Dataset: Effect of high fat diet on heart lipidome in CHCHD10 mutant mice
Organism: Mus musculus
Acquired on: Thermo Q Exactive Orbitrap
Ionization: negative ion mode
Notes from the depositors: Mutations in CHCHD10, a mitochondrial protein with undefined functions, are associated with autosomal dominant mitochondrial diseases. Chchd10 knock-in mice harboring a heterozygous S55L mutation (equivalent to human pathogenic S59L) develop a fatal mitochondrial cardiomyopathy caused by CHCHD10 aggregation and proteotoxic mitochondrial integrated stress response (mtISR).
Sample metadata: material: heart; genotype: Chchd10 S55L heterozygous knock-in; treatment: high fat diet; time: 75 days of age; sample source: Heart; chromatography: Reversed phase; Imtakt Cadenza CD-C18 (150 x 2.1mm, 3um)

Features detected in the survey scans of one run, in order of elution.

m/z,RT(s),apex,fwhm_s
216.2170,1135,2.7e5,10
871.5785,1135,2.5e5,15
896.4970,1136,4.4e5,13
850.5016,1136,4.3e5,15
953.6221,1136,2.9e5,10
215.4638,1136,1.1e5,10
283.2640,1136,1.0e5,14
215.4681,1136,9.9e4,10
915.5979,1137,3.5e5,11
303.2326,1137,3.3e5,6
949.5999,1137,2.5e5,8
870.5759,1137,2.5e5,7
216.2115,1137,2.5e5,9
312.1713,1137,7.6e4,10
764.5252,1138,2.1e5,9
860.5449,1139,4.0e5,10
202.4272,1139,5.9e4,7
1540.1329,1140,3.6e5,7
916.6038,1140,2.8e5,8
948.5944,1140,2.6e5,8
776.5990,1140,2.5e5,11
954.6256,1140,2.0e5,7
772.5938,1143,5.2e5,9
848.5834,1143,3.7e5,11
747.5171,1143,1.9e5,8
726.5406,1143,1.8e5,11
887.5658,1143,1.6e5,9
214.1547,1143,1.3e5,9
214.4057,1143,4.4e4,5
899.5832,1144,2.9e5,10
858.5263,1144,2.6e5,8
821.6392,1144,1.9e5,5
821.5650,1144,1.9e5,7
1233.7338,1145,2.4e5,6
756.5536,1146,4.2e5,9
1584.9350,1146,3.7e5,8
1533.0707,1146,2.3e5,6
801.6111,1146,2.0e5,16
864.5740,1146,1.2e5,13
826.4992,1147,4.9e5,11
929.4751,1147,3.1e5,14
929.6229,1147,3.0e5,14
840.5135,1147,2.5e5,6
873.6715,1147,2.4e5,11
1465.9690,1149,5.3e5,242
872.4983,1149,5.2e5,7
536.5035,1149,4.5e5,10
572.4820,1149,4.4e5,9
650.4990,1149,4.4e5,11
1502.1125,1150,1.9e5,10
235.8732,1150,1.5e5,9
235.8675,1150,1.1e5,10
1312.0561,1151,4.4e5,7
1559.9251,1151,3.5e5,13
279.2323,1151,2.7e5,6
1586.1501,1151,2.7e5,14
840.5761,1152,4.0e5,15
773.9749,1152,1.9e5,11
1462.1264,1152,1.5e5,8
1540.0717,1153,5.7e5,7
813.5373,1153,2.5e5,14
1503.1117,1153,2.4e5,9
601.5068,1153,1.7e5,11
573.4863,1153,1.6e5,14
574.4785,1153,1.3e5,10
210.3881,1153,8.2e4,8
210.3839,1153,6.6e4,7
818.5326,1154,5.5e5,10
712.5289,1154,5.0e5,10
1558.9197,1154,2.9e5,13
1560.9308,1154,2.5e5,5
725.5312,1154,2.4e5,10
1566.0884,1154,2.1e5,8
873.5012,1154,2.0e5,10
744.0723,1154,1.9e5,7
481.3328,1154,5.9e4,22
822.5647,1155,1.5e5,11
961.6270,1155,1.3e5,9
904.5047,1157,1.6e5,9
724.5290,1158,4.9e5,10
1588.1599,1158,2.0e5,15
859.5212,1158,1.7e5,8
858.5097,1158,1.7e5,8
592.5288,1158,1.4e5,7
1338.0707,1158,1.4e5,5
1237.8099,1158,1.4e5,7
1572.0747,1158,1.2e5,7
1516.0720,1158,1.0e5,5
805.5817,1159,4.6e5,22
676.5132,1159,3.4e5,7
848.5831,1159,1.9e5,14
912.5940,1159,1.4e5,7
1306.0660,1159,1.4e5,7
723.5151,1159,1.2e5,11
650.9491,1159,1.0e5,6
235.9258,1159,4.7e4,17
866.6294,1160,4.9e5,9
899.6164,1160,4.9e5,8
598.4976,1160,4.0e5,8
562.5198,1160,1.8e5,8
887.5653,1160,1.4e5,7
764.5246,1160,1.0e5,10
220.6586,1160,4.3e4,7
873.5976,1161,4.0e5,10
1209.7339,1161,2.5e5,15
822.6031,1161,2.3e5,13
1558.0814,1161,1.6e5,12
925.5971,1161,1.2e5,9
689.0074,1161,5.1e4,14
872.5947,1162,3.9e5,9
1159.7188,1162,2.1e5,8
1592.1637,1162,1.9e5,7
690.0047,1162,1.7e5,5
740.5262,1162,1.2e5,10
736.5297,1162,1.0e5,13
814.5621,1162,9.0e4,9
283.2640,1162,4.3e4,17
1265.8102,1163,5.2e5,10
922.5125,1163,3.0e5,9
890.5338,1163,2.5e5,10
979.4878,1163,1.7e5,10
1356.0818,1163,1.6e5,6
1578.1487,1165,4.8e5,12
876.5172,1165,4.5e5,10
1548.1259,1165,2.6e5,10
924.5958,1165,1.7e5,15
892.4810,1165,1.4e5,10
997.5318,1165,8.9e4,8
265.1476,1165,4.9e4,15
675.4952,1166,2.3e5,7
979.6380,1166,1.8e5,10
940.4860,1166,1.5e5,8
1513.1065,1167,2.1e5,9
701.5108,1167,2.1e5,9
923.5160,1167,1.7e5,12
1267.8171,1167,1.4e5,9
473.2823,1167,1.3e5,23
1539.1121,1168,4.3e5,10
1584.0965,1168,2.5e5,10
231.9314,1168,2.5e5,21
928.5320,1168,2.4e5,10
831.5542,1168,2.2e5,9
878.5344,1168,1.4e5,9
1549.1315,1168,1.3e5,10
850.5098,1168,1.3e5,10
980.4929,1168,1.2e5,7
576.5419,1168,7.7e4,6
891.5979,1169,4.2e5,8
1281.8426,1169,2.6e5,10
852.5149,1169,2.0e5,10
899.5797,1169,1.3e5,16
851.5182,1169,1.3e5,9
664.3095,1169,9.6e4,6
326.1872,1169,7.9e4,10
602.8916,1169,7.8e4,10
634.8811,1170,1.5e5,21
853.5294,1170,1.1e5,7
890.5918,1170,9.4e4,6
309.1709,1170,7.2e4,7
756.5543,1172,5.5e5,13
864.6117,1172,3.0e5,9
379.2682,1172,1.3e5,7
738.5443,1172,1.2e5,10
736.5708,1172,1.2e5,7
938.4850,1172,1.2e5,13
1207.7159,1173,3.1e5,8
937.6291,1173,1.7e5,6
236.1050,1173,1.1e5,32
895.6270,1173,9.1e4,6
1494.0909,1174,5.1e5,8
874.5773,1174,4.6e5,9
1452.0795,1174,4.5e5,7
1518.0887,1174,3.7e5,7
880.5022,1174,2.4e5,6
1525.0812,1174,1.9e5,6
297.1526,1174,1.5e5,17
750.0006,1174,1.4e5,8
695.9943,1174,1.2e5,12
886.5191,1174,1.1e5,6
773.5320,1174,5.0e4,6
1265.9821,1175,4.2e5,474
962.6791,1175,2.7e5,9
746.5484,1175,1.5e5,8
775.6026,1175,1.1e5,15
844.5465,1176,5.4e5,14
1381.8578,1176,3.7e5,10
802.5761,1176,3.3e5,17
870.6208,1176,3.2e5,7
746.5695,1176,2.2e5,15
765.5646,1176,1.7e5,7
1532.1525,1177,2.8e5,13
1554.1446,1178,5.6e5,14
834.2318,1178,1.8e5,7
908.6393,1180,4.9e5,26
916.5711,1180,4.5e5,14
208.4051,1180,4.1e5,11
962.5677,1180,2.8e5,11
208.2798,1180,1.6e5,10
208.6560,1180,7.6e4,10
1562.1482,1181,1.9e5,16
